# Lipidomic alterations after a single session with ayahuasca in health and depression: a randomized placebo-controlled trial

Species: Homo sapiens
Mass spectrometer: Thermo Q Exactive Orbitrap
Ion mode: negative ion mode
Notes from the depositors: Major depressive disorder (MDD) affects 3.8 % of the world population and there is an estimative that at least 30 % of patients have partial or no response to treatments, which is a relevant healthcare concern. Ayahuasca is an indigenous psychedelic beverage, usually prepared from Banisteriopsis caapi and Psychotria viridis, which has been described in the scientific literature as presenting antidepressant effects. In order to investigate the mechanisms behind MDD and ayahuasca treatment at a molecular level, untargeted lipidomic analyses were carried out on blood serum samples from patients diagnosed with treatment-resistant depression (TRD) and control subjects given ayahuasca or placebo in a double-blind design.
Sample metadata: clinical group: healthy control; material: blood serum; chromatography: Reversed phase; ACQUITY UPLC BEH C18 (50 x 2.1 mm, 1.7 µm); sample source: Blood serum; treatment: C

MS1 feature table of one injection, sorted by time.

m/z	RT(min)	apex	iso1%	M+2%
141.0611	5.69	1.4e5	-	-
183.0048	5.69	8.5e4	-	-
412.9505	5.69	8.2e4	-	-
146.9720	5.70	1.1e5	-	-
270.2523	5.70	9.3e4	-	-
286.9512	5.70	8.3e4	-	-
255.1239	5.70	7.7e4	-	-
469.3113	5.70	6.6e4	-	-
418.9133	5.72	7.6e4	-	-
253.1446	5.72	7.1e4	-	-
123.0565	5.72	6.5e4	-	-
375.2027	5.72	6.3e4	-	-
415.3069	5.73	8.9e4	-	-
213.1135	5.73	7.7e4	-	-
285.2075	5.73	7.1e4	-	-
122.0248	5.73	7.0e4	-	-
291.0078	5.73	6.7e4	-	-
479.3225	5.74	6.4e4	-	-
299.1499	5.75	9.5e4	-	-
336.8939	5.75	9.2e4	-	-
313.2387	5.75	6.4e4	-	-
391.3162	5.78	7.8e4	-	-
343.0373	5.78	6.8e4	-	-
216.9884	5.79	1.3e5	-	-
428.9152	5.79	8.5e4	-	-
153.0921	5.79	6.3e4	-	-
216.9182	5.80	1.4e5	-	-
345.1556	5.80	8.1e4	-	-
332.8838	5.80	6.1e4	-	-
229.1443	5.81	8.2e4	-	-
412.9503	5.84	7.4e4	-	-
301.1658	5.84	6.0e4	-	-
237.9505	5.85	9.3e4	-	-
225.1134	5.85	9.3e4	-	-
379.2524	5.86	3.3e5	-	-
365.2672	5.86	2.9e5	28	-
141.0112	5.86	2.6e5	-	-
229.0447	5.86	8.3e4	-	-
230.0281	5.86	8.2e4	-	-
139.0071	5.86	7.1e4	-	-
229.1080	5.86	6.1e4	-	-
140.9722	5.88	1.3e5	-	-
689.5574	5.88	7.8e4	-	-
341.1964	5.88	6.7e4	-	-
818.5875	5.89	1.6e5	-	-
513.3028	5.89	1.0e5	-	-
375.2937	5.89	9.3e4	-	-
591.2800	5.89	9.1e4	-	-
356.9770	5.89	8.1e4	-	-
846.6149	5.89	7.3e4	-	-
127.9965	5.89	6.9e4	-	-
510.3296	5.89	6.6e4	-	-
256.9580	5.90	6.1e4	-	-
146.9721	5.91	1.1e5	-	-
512.8388	5.91	8.8e4	-	-
375.1662	5.91	7.2e4	-	-
173.0455	5.91	6.8e4	-	-
616.3259	5.92	1.0e5	-	-
157.0356	5.92	7.5e4	-	-
690.5605	5.92	6.3e4	-	-
251.1484	5.94	6.8e4	-	-
225.1496	5.94	6.2e4	-	-
149.0094	5.94	6.1e4	-	-
141.0118	5.96	2.6e5	-	-
216.9884	5.96	1.2e5	-	-
490.8730	5.96	9.0e4	-	-
131.0615	5.96	8.3e4	-	-
472.9174	5.96	6.7e4	-	-
305.1608	5.96	6.7e4	-	-
389.1820	5.96	6.5e4	-	-
428.9151	5.96	6.0e4	-	-
186.1580	5.97	6.5e4	-	-
146.9720	5.99	1.1e5	-	-
435.8611	5.99	6.8e4	-	-
185.0278	5.99	6.3e4	-	-
415.3066	6.00	9.8e4	-	-
213.1135	6.00	7.7e4	-	-
391.3161	6.00	7.0e4	-	-
139.0766	6.00	6.5e4	-	-
433.2089	6.01	8.7e4	-	-
141.0114	6.02	2.5e5	-	-
111.0200	6.02	7.7e4	-	-
182.9887	6.02	7.2e4	-	-
412.8739	6.02	6.7e4	-	-
113.0245	6.02	6.4e4	-	-
572.8050	6.04	8.5e4	-	-
298.2470	6.04	7.4e4	-	-
371.1706	6.04	7.1e4	-	-
216.9888	6.05	1.4e5	-	-
155.1078	6.05	1.0e5	-	-
183.0331	6.05	7.2e4	-	-
331.1764	6.06	8.0e4	-	-
127.0765	6.06	7.1e4	-	-
316.9252	6.06	6.1e4	-	-
217.0903	6.07	1.1e5	-	-
407.2657	6.07	7.8e4	-	-
229.1081	6.07	7.5e4	-	-
217.0878	6.08	1.4e5	-	-
141.0621	6.08	1.3e5	-	-
285.1344	6.08	6.9e4	-	-
273.1346	6.10	1.1e5	-	-
169.0171	6.11	8.8e4	-	-
223.7983	6.11	7.7e4	-	-
172.1061	6.11	7.6e4	-	-
146.9598	6.12	1.2e5	-	-
381.3375	6.12	1.0e5	-	-
364.9282	6.12	1.0e5	-	-
406.9363	6.12	8.6e4	-	-
290.9061	6.12	6.6e4	-	-
209.9691	6.13	4.2e5	-	-
279.9180	6.13	1.9e5	-	-
591.2807	6.13	1.5e5	-	-
513.3030	6.13	1.4e5	-	-
818.5894	6.13	1.3e5	-	-
619.3007	6.13	1.3e5	-	-
539.3461	6.13	1.1e5	-	-
369.3012	6.13	1.1e5	-	-
543.2297	6.13	1.1e5	-	-
229.1444	6.13	8.8e4	-	-
531.2842	6.13	8.8e4	-	-
492.2471	6.13	8.4e4	-	-
522.2392	6.13	7.8e4	-	-
479.3228	6.13	7.5e4	-	-
188.9719	6.13	7.2e4	-	-
300.2628	6.13	7.0e4	-	-
389.1821	6.13	6.3e4	-	-
140.9721	6.15	1.2e5	-	-
259.1553	6.15	8.6e4	-	-
846.6151	6.15	8.6e4	-	-
286.9510	6.15	8.2e4	-	-
189.0074	6.15	7.4e4	-	-
217.0206	6.15	7.0e4	-	-
225.1496	6.15	6.3e4	-	-
396.8765	6.16	6.7e4	-	-
469.8855	6.17	1.2e5	-	-
149.0607	6.17	8.9e4	-	-
356.9769	6.17	7.4e4	-	-
287.0449	6.17	6.9e4	-	-
494.8993	6.17	6.3e4	-	-
461.2396	6.17	6.2e4	-	-
165.0408	6.18	8.9e4	-	-
550.8399	6.18	8.8e4	-	-
299.1500	6.18	8.1e4	-	-
157.0506	6.18	8.1e4	-	-
568.9485	6.18	7.1e4	-	-
217.1081	6.20	9.1e4	-	-
415.2337	6.20	7.6e4	-	-
153.0921	6.20	6.6e4	-	-
257.1762	6.20	6.3e4	-	-
255.9606	6.21	8.0e4	-	-
508.8132	6.21	6.9e4	-	-
256.9582	6.21	6.3e4	-	-
457.9987	6.22	9.4e4	-	-
194.9281	6.22	8.9e4	-	-
219.9992	6.22	8.7e4	-	-
375.1664	6.22	8.6e4	-	-
512.8385	6.22	7.5e4	-	-
139.0231	6.22	6.7e4	-	-
403.1972	6.23	8.0e4	-	-
209.0672	6.23	6.3e4	-	-
122.0248	6.23	6.3e4	-	-
408.8699	6.24	8.4e4	-	-
301.0777	6.27	7.7e4	-	-
213.1134	6.28	6.2e4	-	-
327.2542	6.29	6.1e4	-	-
276.9314	6.31	1.2e5	-	-
283.1917	6.31	7.9e4	-	-
233.9786	6.31	7.7e4	-	-
216.9943	6.32	3.0e5	-	-
141.0123	6.32	2.2e5	-	-
127.9966	6.32	8.2e4	-	-
142.9098	6.32	8.0e4	-	-
227.0925	6.32	7.9e4	-	-
343.1761	6.32	7.4e4	-	-
229.1079	6.32	7.2e4	-	-
226.1451	6.32	7.1e4	-	-
554.3466	6.33	2.5e5	-	-
141.0117	6.33	2.4e5	-	-
403.3066	6.33	1.7e5	-	-
146.9721	6.33	1.2e5	-	-
146.9598	6.33	9.6e4	-	-
275.0264	6.33	9.3e4	-	-
213.0154	6.33	7.3e4	-	-
183.0331	6.33	6.4e4	-	-
249.1497	6.33	6.2e4	-	-
547.3112	6.34	9.6e4	-	-
376.8916	6.34	7.1e4	-	-
149.0094	6.34	7.0e4	-	-
195.1028	6.34	6.5e4	-	-
301.1295	6.34	6.4e4	-	-
431.2287	6.36	9.7e4	-	-
428.9152	6.36	7.9e4	-	-
123.0565	6.36	7.8e4	-	-
555.3500	6.37	9.3e4	-	-
241.1810	6.37	8.5e4	-	-
407.2653	6.37	7.4e4	-	-
131.0614	6.38	8.8e4	-	-
336.8940	6.39	1.1e5	-	-
442.8666	6.39	1.1e5	-	-
412.9506	6.39	7.1e4	-	-
